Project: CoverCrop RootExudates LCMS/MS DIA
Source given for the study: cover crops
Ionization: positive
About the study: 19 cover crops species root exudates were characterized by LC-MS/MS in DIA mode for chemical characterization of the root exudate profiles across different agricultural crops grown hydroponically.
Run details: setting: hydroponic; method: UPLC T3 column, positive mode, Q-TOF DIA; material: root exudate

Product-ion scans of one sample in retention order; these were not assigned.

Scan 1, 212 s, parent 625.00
539.267 = 22 / 506.331 = 27 / 471.353 = 23 / 433.204 = 25 / 421.168 = 34 / 395.234 = 21 / 394.231 = 100 / 371.196 = 67 / 326.175 = 28 / 287.110 = 35 / 284.130 = 16 / 276.196 = 28 / 267.113 = 18 / 206.081 = 33 / 183.092 = 53 / 162.041 = 35 / 146.060 = 52 / 134.060 = 18 / 121.066 = 39 / 120.081 = 31 / 115.055 = 30 / 107.049 = 23

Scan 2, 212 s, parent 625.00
539.268 = 19 / 506.332 = 24 / 471.354 = 30 / 433.204 = 28 / 421.169 = 35 / 405.173 = 20 / 395.234 = 19 / 394.231 = 100 / 371.197 = 56 / 326.175 = 33 / 289.163 = 15 / 287.111 = 34 / 276.196 = 39 / 206.082 = 27 / 183.092 = 64 / 162.042 = 37 / 146.060 = 43 / 121.065 = 31 / 120.081 = 27 / 115.054 = 30 / 114.092 = 14 / 107.049 = 19

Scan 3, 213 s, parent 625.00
539.268 = 13 / 506.332 = 20 / 471.355 = 25 / 433.204 = 21 / 421.169 = 28 / 405.174 = 17 / 395.235 = 20 / 394.232 = 100 / 371.197 = 42 / 326.176 = 29 / 289.162 = 12 / 287.111 = 21 / 276.197 = 40 / 206.082 = 21 / 183.092 = 63 / 162.041 = 25 / 146.060 = 34 / 121.065 = 23 / 120.081 = 20 / 115.055 = 27 / 114.092 = 13 / 107.050 = 15

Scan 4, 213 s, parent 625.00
506.331 = 14 / 471.354 = 16 / 421.169 = 21 / 407.189 = 9 / 395.235 = 20 / 394.231 = 100 / 372.201 = 12 / 371.197 = 52 / 326.176 = 9 / 312.124 = 9 / 284.129 = 13 / 276.196 = 16 / 206.081 = 24 / 183.092 = 35 / 146.061 = 42 / 134.061 = 15 / 128.052 = 10 / 121.066 = 30 / 120.081 = 20 / 115.055 = 16 / 114.092 = 11 / 107.050 = 19

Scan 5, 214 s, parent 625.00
506.331 = 19 / 471.354 = 19 / 421.168 = 26 / 395.234 = 19 / 394.231 = 100 / 393.209 = 21 / 372.201 = 22 / 371.197 = 94 / 312.124 = 16 / 284.129 = 23 / 270.113 = 14 / 206.082 = 46 / 192.066 = 15 / 183.092 = 26 / 146.060 = 73 / 134.060 = 23 / 132.081 = 14 / 128.051 = 17 / 121.065 = 54 / 120.081 = 34 / 115.055 = 14 / 107.050 = 30

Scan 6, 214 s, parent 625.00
506.331 = 19 / 471.355 = 17 / 421.169 = 23 / 407.189 = 16 / 394.231 = 68 / 393.209 = 37 / 372.201 = 22 / 371.197 = 100 / 312.124 = 17 / 284.129 = 24 / 270.113 = 14 / 206.082 = 45 / 192.066 = 15 / 160.076 = 13 / 147.048 = 18 / 146.060 = 71 / 134.061 = 20 / 132.081 = 14 / 128.051 = 16 / 121.066 = 53 / 120.081 = 33 / 107.050 = 30

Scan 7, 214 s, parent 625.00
587.138 = 16 / 506.331 = 28 / 471.355 = 16 / 421.169 = 30 / 407.189 = 24 / 394.229 = 75 / 393.210 = 88 / 372.201 = 22 / 371.197 = 100 / 328.192 = 16 / 312.124 = 18 / 284.129 = 24 / 206.082 = 47 / 192.066 = 16 / 160.076 = 16 / 146.061 = 77 / 134.060 = 19 / 132.081 = 16 / 128.051 = 16 / 121.066 = 56 / 120.081 = 38 / 107.049 = 31

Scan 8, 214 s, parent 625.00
587.138 = 16 / 565.156 = 10 / 547.146 = 12 / 529.136 = 11 / 511.125 = 12 / 506.332 = 23 / 471.354 = 9 / 427.102 = 10 / 421.169 = 20 / 407.189 = 21 / 395.231 = 10 / 394.227 = 52 / 393.210 = 100 / 379.082 = 12 / 372.201 = 10 / 371.198 = 44 / 284.129 = 11 / 206.082 = 21 / 146.060 = 32 / 121.066 = 24 / 120.081 = 18 / 107.050 = 13

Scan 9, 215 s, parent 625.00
587.137 = 13 / 565.155 = 8 / 547.145 = 9 / 529.134 = 9 / 511.123 = 10 / 506.331 = 17 / 471.355 = 8 / 452.237 = 7 / 427.102 = 8 / 421.169 = 13 / 414.174 = 7 / 409.092 = 8 / 407.189 = 13 / 395.228 = 7 / 394.225 = 43 / 393.209 = 100 / 379.081 = 8 / 371.198 = 15 / 352.220 = 8 / 146.060 = 11 / 121.066 = 7 / 120.081 = 8

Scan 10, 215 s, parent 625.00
587.138 = 11 / 569.128 = 5 / 565.157 = 7 / 547.146 = 7 / 529.135 = 8 / 511.124 = 10 / 506.332 = 18 / 481.114 = 6 / 471.354 = 8 / 452.237 = 6 / 427.102 = 9 / 421.169 = 9 / 414.174 = 8 / 409.185 = 5 / 409.093 = 8 / 407.189 = 9 / 395.229 = 8 / 394.225 = 44 / 393.210 = 100 / 379.082 = 7 / 371.201 = 5 / 352.220 = 6

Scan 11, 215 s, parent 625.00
587.138 = 10 / 569.128 = 5 / 565.157 = 7 / 547.146 = 5 / 529.134 = 7 / 511.124 = 10 / 507.335 = 5 / 506.332 = 20 / 499.123 = 4 / 481.114 = 6 / 471.355 = 7 / 427.102 = 10 / 421.168 = 7 / 414.174 = 7 / 409.184 = 5 / 409.092 = 8 / 407.189 = 7 / 395.229 = 8 / 394.225 = 46 / 393.210 = 100 / 391.082 = 5 / 379.082 = 5

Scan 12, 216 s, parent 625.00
587.137 = 8 / 565.156 = 6 / 547.146 = 4 / 529.135 = 6 / 511.124 = 8 / 507.335 = 5 / 506.332 = 19 / 481.114 = 5 / 471.354 = 6 / 427.103 = 8 / 421.169 = 7 / 414.174 = 6 / 409.184 = 5 / 409.092 = 6 / 407.190 = 6 / 395.227 = 7 / 394.225 = 41 / 393.411 = 4 / 393.210 = 100 / 391.082 = 4 / 379.082 = 4 / 133.087 = 4

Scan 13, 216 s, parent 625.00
587.138 = 5 / 565.155 = 3 / 529.135 = 3 / 511.124 = 5 / 507.335 = 3 / 506.332 = 14 / 471.355 = 5 / 427.103 = 5 / 421.169 = 6 / 414.175 = 4 / 409.184 = 5 / 409.092 = 4 / 407.189 = 5 / 395.226 = 5 / 394.223 = 33 / 393.411 = 4 / 393.210 = 100 / 240.197 = 5 / 133.087 = 4

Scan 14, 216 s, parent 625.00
506.332 = 11 / 471.355 = 4 / 421.169 = 6 / 409.184 = 5 / 407.190 = 5 / 395.223 = 4 / 394.220 = 27 / 393.411 = 4 / 393.210 = 100 / 240.197 = 4 / 133.086 = 4

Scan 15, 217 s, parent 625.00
507.334 = 3 / 506.332 = 13 / 471.354 = 4 / 421.169 = 6 / 409.184 = 5 / 407.189 = 5 / 395.221 = 4 / 394.219 = 24 / 393.411 = 4 / 393.210 = 100 / 133.087 = 4

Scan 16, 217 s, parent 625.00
575.353 = 3 / 507.334 = 4 / 506.332 = 17 / 471.355 = 4 / 421.168 = 8 / 409.184 = 5 / 407.189 = 5 / 395.222 = 4 / 394.219 = 25 / 393.411 = 4 / 393.210 = 100 / 133.086 = 4

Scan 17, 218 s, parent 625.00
575.353 = 4 / 507.334 = 4 / 506.332 = 14 / 471.355 = 4 / 421.169 = 12 / 409.184 = 5 / 407.190 = 6 / 395.224 = 5 / 394.221 = 30 / 393.411 = 4 / 393.210 = 100 / 363.163 = 4 / 133.087 = 4

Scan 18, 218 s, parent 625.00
575.354 = 5 / 506.332 = 10 / 422.172 = 3 / 421.169 = 19 / 409.184 = 6 / 407.190 = 8 / 395.224 = 3 / 394.223 = 22 / 393.210 = 100 / 363.163 = 6 / 133.087 = 5 / 89.060 = 3

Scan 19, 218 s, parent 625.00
575.353 = 4 / 506.332 = 4 / 421.169 = 17 / 409.184 = 7 / 407.189 = 9 / 394.222 = 22 / 393.210 = 100 / 363.163 = 5 / 133.086 = 5 / 89.060 = 4

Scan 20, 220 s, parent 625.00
576.356 = 5 / 575.354 = 18 / 506.331 = 8 / 471.355 = 7 / 421.169 = 3 / 409.184 = 6 / 407.189 = 4 / 395.217 = 3 / 394.215 = 18 / 393.411 = 3 / 393.210 = 100 / 271.108 = 5 / 258.190 = 5 / 133.087 = 4

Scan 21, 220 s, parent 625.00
583.454 = 8 / 583.294 = 8 / 576.356 = 25 / 575.353 = 85 / 553.372 = 13 / 507.335 = 8 / 506.332 = 30 / 493.301 = 7 / 471.354 = 10 / 433.263 = 7 / 394.215 = 18 / 393.210 = 100 / 362.242 = 6 / 303.142 = 8 / 289.163 = 10 / 279.094 = 6 / 271.109 = 14 / 258.189 = 21 / 201.049 = 7 / 130.066 = 9 / 120.081 = 6 / 91.054 = 8

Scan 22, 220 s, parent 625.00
583.454 = 9 / 583.293 = 10 / 576.356 = 29 / 575.353 = 100 / 553.371 = 15 / 507.334 = 7 / 506.331 = 33 / 493.299 = 8 / 433.260 = 12 / 411.285 = 6 / 394.213 = 6 / 393.209 = 31 / 303.142 = 10 / 289.163 = 10 / 279.095 = 7 / 271.108 = 9 / 258.187 = 21 / 130.066 = 11 / 120.081 = 7 / 114.092 = 6 / 91.055 = 8 / 84.960 = 6

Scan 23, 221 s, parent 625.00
583.455 = 9 / 583.295 = 12 / 576.357 = 30 / 575.354 = 100 / 553.372 = 15 / 507.334 = 11 / 506.332 = 43 / 493.301 = 14 / 434.265 = 8 / 433.261 = 25 / 411.285 = 7 / 393.208 = 15 / 347.169 = 7 / 303.142 = 13 / 289.163 = 13 / 279.094 = 9 / 258.187 = 25 / 201.049 = 8 / 130.066 = 15 / 120.082 = 11 / 91.054 = 11 / 84.960 = 8

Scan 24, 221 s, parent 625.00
583.455 = 13 / 583.295 = 20 / 576.357 = 27 / 575.354 = 100 / 553.371 = 14 / 507.335 = 22 / 506.332 = 88 / 493.300 = 34 / 434.264 = 12 / 433.260 = 41 / 411.287 = 12 / 393.205 = 17 / 303.143 = 19 / 289.163 = 26 / 279.094 = 12 / 258.186 = 38 / 201.049 = 15 / 130.066 = 18 / 120.081 = 16 / 114.093 = 12 / 91.054 = 19 / 84.960 = 13

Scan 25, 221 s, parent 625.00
583.294 = 15 / 576.355 = 8 / 575.353 = 31 / 523.310 = 8 / 507.334 = 26 / 506.332 = 100 / 493.300 = 33 / 433.261 = 19 / 411.285 = 8 / 393.204 = 11 / 375.264 = 9 / 317.158 = 8 / 303.141 = 13 / 289.163 = 27 / 279.094 = 8 / 258.186 = 31 / 221.081 = 10 / 201.048 = 9 / 130.067 = 12 / 120.081 = 12 / 91.054 = 13 / 84.960 = 8

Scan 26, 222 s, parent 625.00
583.294 = 11 / 575.352 = 7 / 507.335 = 26 / 506.332 = 100 / 493.300 = 21 / 477.231 = 7 / 433.261 = 6 / 411.286 = 6 / 393.204 = 6 / 317.156 = 6 / 310.181 = 9 / 303.142 = 8 / 301.126 = 6 / 289.163 = 20 / 279.095 = 8 / 258.186 = 27 / 221.082 = 11 / 201.049 = 7 / 120.081 = 8 / 114.093 = 6 / 91.055 = 7 / 84.960 = 6

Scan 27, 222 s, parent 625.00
597.275 = 5 / 583.294 = 10 / 507.335 = 25 / 506.332 = 100 / 493.300 = 15 / 493.193 = 5 / 477.231 = 8 / 411.287 = 5 / 317.157 = 8 / 311.185 = 5 / 310.181 = 22 / 303.142 = 8 / 289.163 = 16 / 279.094 = 6 / 259.188 = 7 / 258.186 = 36 / 221.082 = 12 / 201.048 = 5 / 120.081 = 8 / 114.092 = 6 / 91.055 = 7 / 84.960 = 5

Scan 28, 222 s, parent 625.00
583.294 = 12 / 507.334 = 25 / 506.332 = 100 / 505.301 = 8 / 493.302 = 16 / 493.192 = 10 / 477.232 = 13 / 411.286 = 7 / 347.171 = 7 / 317.157 = 16 / 311.184 = 13 / 310.181 = 59 / 303.143 = 13 / 289.163 = 15 / 279.096 = 8 / 259.189 = 10 / 258.186 = 56 / 221.082 = 12 / 201.048 = 8 / 120.082 = 10 / 91.055 = 10 / 84.960 = 7

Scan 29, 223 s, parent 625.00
583.294 = 13 / 507.334 = 16 / 506.331 = 69 / 505.301 = 12 / 493.300 = 17 / 493.192 = 12 / 477.231 = 16 / 466.253 = 9 / 443.194 = 9 / 347.169 = 8 / 317.157 = 18 / 311.184 = 21 / 310.181 = 100 / 303.142 = 16 / 289.163 = 12 / 279.094 = 9 / 259.189 = 9 / 258.186 = 49 / 201.047 = 10 / 120.081 = 14 / 91.054 = 10 / 84.960 = 8

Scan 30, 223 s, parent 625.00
583.296 = 11 / 507.334 = 9 / 506.331 = 36 / 505.300 = 13 / 493.300 = 18 / 493.193 = 8 / 477.232 = 14 / 466.254 = 9 / 443.193 = 7 / 411.285 = 7 / 347.169 = 7 / 317.159 = 11 / 311.184 = 20 / 310.181 = 100 / 303.142 = 11 / 289.163 = 9 / 258.186 = 23 / 210.092 = 7 / 201.048 = 7 / 120.081 = 14 / 91.055 = 8 / 84.960 = 7

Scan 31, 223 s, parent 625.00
583.294 = 9 / 507.332 = 6 / 506.330 = 29 / 505.300 = 10 / 493.300 = 16 / 477.231 = 13 / 466.253 = 6 / 452.238 = 7 / 411.287 = 6 / 352.222 = 6 / 347.168 = 6 / 311.184 = 21 / 310.181 = 100 / 303.142 = 7 / 289.163 = 9 / 279.096 = 7 / 258.185 = 9 / 210.091 = 6 / 201.049 = 7 / 120.081 = 11 / 112.112 = 6 / 91.055 = 7

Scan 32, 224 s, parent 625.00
583.294 = 7 / 507.335 = 9 / 506.332 = 35 / 505.300 = 5 / 505.189 = 6 / 493.300 = 12 / 477.232 = 9 / 466.257 = 4 / 452.237 = 8 / 352.221 = 7 / 347.169 = 5 / 311.184 = 22 / 310.181 = 100 / 303.142 = 5 / 289.163 = 6 / 252.205 = 5 / 210.092 = 7 / 201.048 = 4 / 120.081 = 6 / 112.112 = 4 / 91.054 = 5 / 84.960 = 4

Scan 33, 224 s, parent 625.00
583.293 = 5 / 507.335 = 9 / 506.332 = 38 / 505.189 = 6 / 493.301 = 7 / 477.232 = 7 / 452.236 = 6 / 413.183 = 3 / 411.286 = 3 / 352.221 = 6 / 347.169 = 5 / 311.184 = 22 / 310.181 = 100 / 289.163 = 3 / 279.095 = 4 / 252.206 = 4 / 210.092 = 7 / 201.048 = 3 / 120.081 = 3 / 91.055 = 3 / 84.960 = 4

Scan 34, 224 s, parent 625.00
583.294 = 4 / 507.334 = 8 / 506.331 = 31 / 505.301 = 3 / 505.191 = 7 / 493.299 = 4 / 477.232 = 9 / 452.236 = 4 / 352.221 = 3 / 347.168 = 5 / 311.184 = 21 / 310.181 = 100 / 210.092 = 7 / 201.049 = 4 / 112.113 = 3 / 91.055 = 3

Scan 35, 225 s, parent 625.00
583.294 = 6 / 507.334 = 7 / 506.332 = 27 / 505.301 = 4 / 505.190 = 8 / 493.300 = 5 / 491.214 = 4 / 477.231 = 12 / 465.197 = 3 / 452.238 = 4 / 411.288 = 4 / 347.170 = 8 / 311.184 = 21 / 310.181 = 100 / 279.094 = 5 / 276.195 = 3 / 210.091 = 6 / 201.049 = 5 / 132.045 = 4 / 112.112 = 4 / 91.055 = 4 / 84.960 = 3

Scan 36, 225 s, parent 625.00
583.294 = 10 / 506.331 = 22 / 505.302 = 7 / 505.191 = 15 / 493.299 = 8 / 491.212 = 7 / 478.238 = 7 / 477.232 = 29 / 465.196 = 9 / 440.204 = 6 / 411.286 = 7 / 347.168 = 13 / 311.184 = 20 / 310.181 = 100 / 279.094 = 8 / 276.196 = 8 / 210.092 = 7 / 201.049 = 8 / 120.081 = 6 / 112.113 = 8 / 91.054 = 8 / 84.960 = 7

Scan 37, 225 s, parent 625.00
583.295 = 24 / 506.331 = 22 / 505.191 = 30 / 493.299 = 23 / 491.212 = 19 / 477.232 = 78 / 465.195 = 30 / 440.204 = 23 / 413.183 = 22 / 411.285 = 21 / 347.168 = 30 / 340.228 = 17 / 311.184 = 22 / 310.181 = 100 / 279.095 = 19 / 276.196 = 26 / 201.049 = 22 / 136.040 = 18 / 120.081 = 17 / 112.113 = 17 / 91.055 = 20 / 84.960 = 17

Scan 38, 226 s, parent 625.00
583.293 = 32 / 523.312 = 28 / 505.191 = 32 / 493.300 = 35 / 477.231 = 100 / 465.195 = 66 / 451.215 = 30 / 440.205 = 62 / 413.183 = 43 / 411.286 = 32 / 393.276 = 27 / 347.168 = 45 / 340.227 = 32 / 319.174 = 28 / 310.181 = 58 / 279.095 = 34 / 276.197 = 33 / 201.048 = 33 / 136.040 = 38 / 112.112 = 31 / 91.055 = 29 / 86.097 = 28

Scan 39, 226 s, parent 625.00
583.294 = 35 / 523.311 = 35 / 493.299 = 45 / 477.232 = 66 / 465.195 = 100 / 451.216 = 43 / 440.203 = 64 / 437.235 = 36 / 413.183 = 48 / 347.169 = 55 / 340.228 = 43 / 333.189 = 37 / 310.180 = 29 / 279.095 = 39 / 201.125 = 32 / 201.049 = 45 / 136.040 = 49 / 120.082 = 29 / 112.112 = 37 / 91.055 = 31 / 86.097 = 36 / 84.960 = 39

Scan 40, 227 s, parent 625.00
523.311 = 26 / 493.299 = 39 / 477.232 = 24 / 465.195 = 100 / 451.216 = 41 / 440.202 = 30 / 437.235 = 64 / 413.182 = 23 / 407.191 = 22 / 362.242 = 24 / 347.169 = 49 / 340.227 = 32 / 333.189 = 33 / 279.095 = 30 / 201.124 = 21 / 201.049 = 29 / 136.041 = 31 / 120.082 = 23 / 112.113 = 26 / 91.055 = 26 / 86.097 = 24 / 84.960 = 24

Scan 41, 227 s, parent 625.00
583.294 = 12 / 523.312 = 15 / 493.301 = 33 / 465.195 = 67 / 451.216 = 36 / 438.241 = 20 / 437.236 = 100 / 407.189 = 12 / 362.242 = 19 / 347.169 = 27 / 340.227 = 19 / 333.189 = 20 / 279.096 = 19 / 201.048 = 18 / 136.041 = 14 / 128.063 = 12 / 120.082 = 12 / 114.093 = 12 / 112.113 = 15 / 91.055 = 17 / 86.097 = 13 / 84.960 = 18

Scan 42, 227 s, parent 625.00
523.312 = 6 / 494.302 = 5 / 493.300 = 22 / 466.202 = 6 / 465.196 = 32 / 453.212 = 7 / 451.215 = 23 / 438.240 = 20 / 437.236 = 100 / 407.190 = 6 / 362.242 = 9 / 347.169 = 12 / 340.228 = 8 / 333.190 = 8 / 279.096 = 8 / 201.048 = 8 / 133.087 = 6 / 114.093 = 5 / 112.112 = 6 / 91.055 = 7 / 86.097 = 7 / 84.960 = 6

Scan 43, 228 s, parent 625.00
493.300 = 12 / 465.195 = 17 / 453.211 = 6 / 451.216 = 15 / 439.242 = 3 / 438.240 = 19 / 437.237 = 100 / 407.189 = 3 / 362.243 = 5 / 347.169 = 7 / 340.228 = 5 / 333.190 = 5 / 279.096 = 4 / 201.050 = 4 / 133.087 = 5 / 91.055 = 4 / 84.960 = 3

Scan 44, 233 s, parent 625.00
584.438 = 14 / 565.320 = 6 / 507.315 = 16 / 480.268 = 8 / 465.194 = 10 / 453.210 = 6 / 451.215 = 6 / 440.253 = 5 / 438.240 = 20 / 437.236 = 100 / 395.216 = 6 / 393.275 = 7 / 347.168 = 7 / 279.094 = 5 / 271.108 = 5 / 222.149 = 9 / 201.049 = 6 / 137.084 = 11 / 136.076 = 6 / 133.086 = 5 / 120.081 = 6 / 91.055 = 5

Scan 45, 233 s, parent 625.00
619.418 = 21 / 585.443 = 16 / 584.439 = 51 / 508.318 = 19 / 507.316 = 75 / 505.301 = 18 / 480.269 = 31 / 440.255 = 21 / 438.239 = 19 / 437.236 = 100 / 395.216 = 31 / 393.274 = 27 / 347.169 = 28 / 279.094 = 16 / 271.109 = 28 / 222.149 = 16 / 204.100 = 16 / 201.049 = 17 / 137.085 = 16 / 120.081 = 25 / 114.092 = 17 / 91.055 = 17

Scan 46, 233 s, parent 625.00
619.417 = 28 / 584.440 = 63 / 549.217 = 20 / 521.259 = 20 / 508.319 = 24 / 507.316 = 100 / 505.301 = 25 / 480.268 = 37 / 440.255 = 24 / 437.235 = 34 / 411.286 = 23 / 395.215 = 37 / 393.275 = 42 / 347.169 = 21 / 312.197 = 20 / 279.096 = 23 / 271.109 = 38 / 201.049 = 22 / 192.103 = 26 / 120.081 = 25 / 114.092 = 22 / 84.960 = 19

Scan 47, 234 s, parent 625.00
619.416 = 29 / 584.439 = 56 / 521.259 = 23 / 508.319 = 27 / 507.316 = 100 / 505.301 = 22 / 480.268 = 28 / 455.194 = 21 / 440.254 = 24 / 411.285 = 23 / 395.215 = 39 / 393.275 = 42 / 312.197 = 26 / 279.094 = 19 / 271.108 = 27 / 201.048 = 20 / 192.102 = 27 / 149.024 = 21 / 120.082 = 18 / 114.092 = 20 / 91.055 = 18 / 84.960 = 18

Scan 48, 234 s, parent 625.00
619.417 = 27 / 585.442 = 15 / 584.438 = 50 / 549.216 = 12 / 521.257 = 25 / 508.318 = 23 / 507.316 = 100 / 505.299 = 14 / 480.268 = 18 / 455.194 = 20 / 440.254 = 22 / 411.286 = 16 / 395.215 = 33 / 393.274 = 29 / 312.197 = 25 / 279.094 = 15 / 201.049 = 16 / 192.102 = 25 / 149.024 = 18 / 120.081 = 14 / 114.093 = 18 / 91.055 = 13

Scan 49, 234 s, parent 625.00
619.416 = 20 / 585.442 = 10 / 584.438 = 35 / 549.216 = 9 / 521.258 = 19 / 508.318 = 26 / 507.315 = 100 / 480.267 = 11 / 455.193 = 18 / 440.255 = 14 / 395.215 = 22 / 393.275 = 10 / 312.196 = 14 / 279.094 = 10 / 201.047 = 9 / 192.102 = 19 / 150.091 = 9 / 149.024 = 11 / 120.082 = 10 / 114.092 = 10 / 91.054 = 10 / 84.960 = 10

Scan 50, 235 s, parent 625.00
619.416 = 15 / 585.443 = 7 / 584.439 = 24 / 549.217 = 6 / 533.148 = 8 / 523.286 = 6 / 521.258 = 15 / 508.319 = 26 / 507.316 = 100 / 480.268 = 10 / 455.194 = 15 / 440.256 = 10 / 395.215 = 19 / 324.160 = 7 / 279.093 = 6 / 201.049 = 8 / 192.103 = 16 / 150.092 = 7 / 149.024 = 7 / 114.092 = 9 / 91.054 = 7 / 84.960 = 7

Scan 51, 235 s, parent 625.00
619.415 = 16 / 585.442 = 7 / 584.438 = 24 / 549.216 = 7 / 533.147 = 8 / 521.257 = 15 / 508.318 = 26 / 507.315 = 100 / 480.267 = 14 / 455.193 = 14 / 440.256 = 11 / 395.216 = 23 / 324.160 = 9 / 279.095 = 6 / 265.087 = 6 / 201.048 = 7 / 192.102 = 16 / 184.133 = 7 / 150.092 = 7 / 114.092 = 9 / 91.055 = 8 / 84.960 = 5

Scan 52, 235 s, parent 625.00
619.415 = 23 / 585.441 = 10 / 584.439 = 32 / 549.216 = 10 / 521.257 = 18 / 508.318 = 25 / 507.315 = 100 / 480.267 = 19 / 455.192 = 14 / 440.254 = 20 / 396.219 = 8 / 395.215 = 44 / 324.160 = 13 / 309.195 = 8 / 279.095 = 7 / 192.102 = 14 / 184.133 = 12 / 120.081 = 8 / 114.092 = 11 / 100.113 = 8 / 91.054 = 9 / 85.028 = 9

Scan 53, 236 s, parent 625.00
620.418 = 12 / 619.415 = 39 / 585.441 = 13 / 584.438 = 41 / 549.215 = 15 / 521.257 = 24 / 508.317 = 24 / 507.316 = 100 / 505.300 = 11 / 480.268 = 18 / 455.193 = 16 / 441.258 = 11 / 440.255 = 38 / 396.218 = 14 / 395.215 = 73 / 324.160 = 11 / 309.196 = 14 / 184.133 = 17 / 114.092 = 16 / 100.112 = 11 / 91.055 = 12 / 85.029 = 11

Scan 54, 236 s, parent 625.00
620.418 = 17 / 619.416 = 55 / 585.442 = 13 / 584.438 = 43 / 549.216 = 20 / 521.259 = 30 / 508.318 = 25 / 507.315 = 100 / 455.193 = 20 / 440.255 = 42 / 396.219 = 16 / 395.216 = 79 / 347.168 = 12 / 321.219 = 12 / 309.195 = 15 / 269.093 = 13 / 184.133 = 18 / 162.128 = 13 / 114.092 = 17 / 100.113 = 13 / 91.055 = 14 / 85.029 = 13

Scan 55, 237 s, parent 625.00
620.420 = 16 / 619.416 = 52 / 584.439 = 31 / 549.216 = 20 / 521.258 = 32 / 508.319 = 25 / 507.316 = 100 / 455.193 = 21 / 440.255 = 26 / 395.216 = 55 / 347.169 = 15 / 328.191 = 12 / 321.218 = 12 / 269.093 = 15 / 267.115 = 16 / 184.134 = 19 / 162.128 = 13 / 120.081 = 11 / 114.093 = 15 / 100.112 = 11 / 91.054 = 14 / 85.029 = 14

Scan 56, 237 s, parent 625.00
619.416 = 37 / 605.184 = 11 / 584.439 = 19 / 549.217 = 22 / 521.258 = 36 / 508.319 = 25 / 507.316 = 100 / 455.194 = 19 / 440.255 = 12 / 395.215 = 35 / 347.168 = 14 / 328.191 = 17 / 310.182 = 11 / 269.093 = 16 / 267.114 = 17 / 184.133 = 22 / 170.118 = 15 / 162.128 = 14 / 109.101 = 11 / 100.112 = 15 / 91.054 = 13 / 85.029 = 17

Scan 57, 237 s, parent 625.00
620.419 = 9 / 619.416 = 27 / 584.439 = 11 / 549.216 = 17 / 521.258 = 26 / 508.319 = 27 / 507.316 = 100 / 455.194 = 17 / 395.216 = 20 / 347.169 = 13 / 333.189 = 12 / 328.191 = 13 / 310.181 = 9 / 269.093 = 14 / 267.115 = 11 / 184.133 = 20 / 170.118 = 9 / 162.128 = 11 / 114.092 = 8 / 100.113 = 13 / 91.054 = 11 / 85.029 = 15

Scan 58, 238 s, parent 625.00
620.419 = 8 / 619.416 = 24 / 584.439 = 13 / 565.319 = 7 / 549.216 = 9 / 521.257 = 14 / 508.318 = 24 / 507.315 = 100 / 455.192 = 17 / 395.215 = 16 / 347.168 = 9 / 333.188 = 13 / 328.192 = 7 / 269.092 = 12 / 184.133 = 17 / 162.128 = 7 / 148.112 = 9 / 114.092 = 7 / 102.055 = 7 / 100.112 = 10 / 91.054 = 9 / 85.029 = 12

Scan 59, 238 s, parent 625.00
620.419 = 7 / 619.416 = 22 / 584.438 = 14 / 565.321 = 8 / 521.258 = 7 / 508.318 = 25 / 507.316 = 100 / 455.193 = 17 / 395.216 = 18 / 393.275 = 5 / 347.168 = 11 / 333.189 = 14 / 321.218 = 6 / 269.093 = 11 / 265.087 = 6 / 184.133 = 11 / 148.113 = 12 / 120.082 = 6 / 114.092 = 8 / 100.113 = 8 / 91.055 = 8 / 85.029 = 8

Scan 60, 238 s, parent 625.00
620.418 = 6 / 619.415 = 18 / 584.438 = 13 / 565.321 = 8 / 509.222 = 7 / 508.318 = 26 / 507.315 = 100 / 481.261 = 5 / 455.193 = 14 / 395.215 = 22 / 393.274 = 6 / 391.194 = 6 / 347.168 = 13 / 333.189 = 14 / 321.218 = 10 / 269.092 = 11 / 265.086 = 5 / 184.134 = 6 / 148.112 = 12 / 120.081 = 7 / 114.092 = 8 / 91.054 = 8

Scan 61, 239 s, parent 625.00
619.416 = 16 / 584.438 = 11 / 565.319 = 9 / 509.222 = 10 / 508.318 = 25 / 507.315 = 100 / 495.241 = 6 / 481.262 = 18 / 455.193 = 9 / 405.174 = 5 / 395.215 = 25 / 393.274 = 8 / 391.194 = 8 / 347.168 = 15 / 333.189 = 16 / 321.217 = 16 / 312.196 = 5 / 269.093 = 12 / 148.113 = 10 / 120.081 = 9 / 114.092 = 8 / 91.055 = 8

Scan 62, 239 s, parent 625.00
619.416 = 16 / 584.438 = 10 / 565.320 = 17 / 509.221 = 16 / 508.319 = 25 / 507.315 = 100 / 495.242 = 11 / 482.266 = 14 / 481.262 = 63 / 396.219 = 6 / 395.215 = 30 / 393.274 = 9 / 391.193 = 12 / 347.168 = 20 / 333.189 = 26 / 321.218 = 21 / 269.093 = 14 / 191.071 = 6 / 148.113 = 6 / 120.081 = 10 / 114.092 = 8 / 91.054 = 9

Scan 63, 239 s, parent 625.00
619.416 = 12 / 584.439 = 7 / 565.321 = 16 / 509.221 = 13 / 508.319 = 16 / 507.316 = 62 / 497.236 = 7 / 495.242 = 11 / 482.266 = 21 / 481.262 = 100 / 465.304 = 5 / 395.216 = 20 / 393.275 = 5 / 391.194 = 9 / 347.168 = 12 / 333.189 = 24 / 321.218 = 9 / 269.093 = 10 / 191.071 = 5 / 133.087 = 6 / 120.082 = 6 / 91.054 = 5
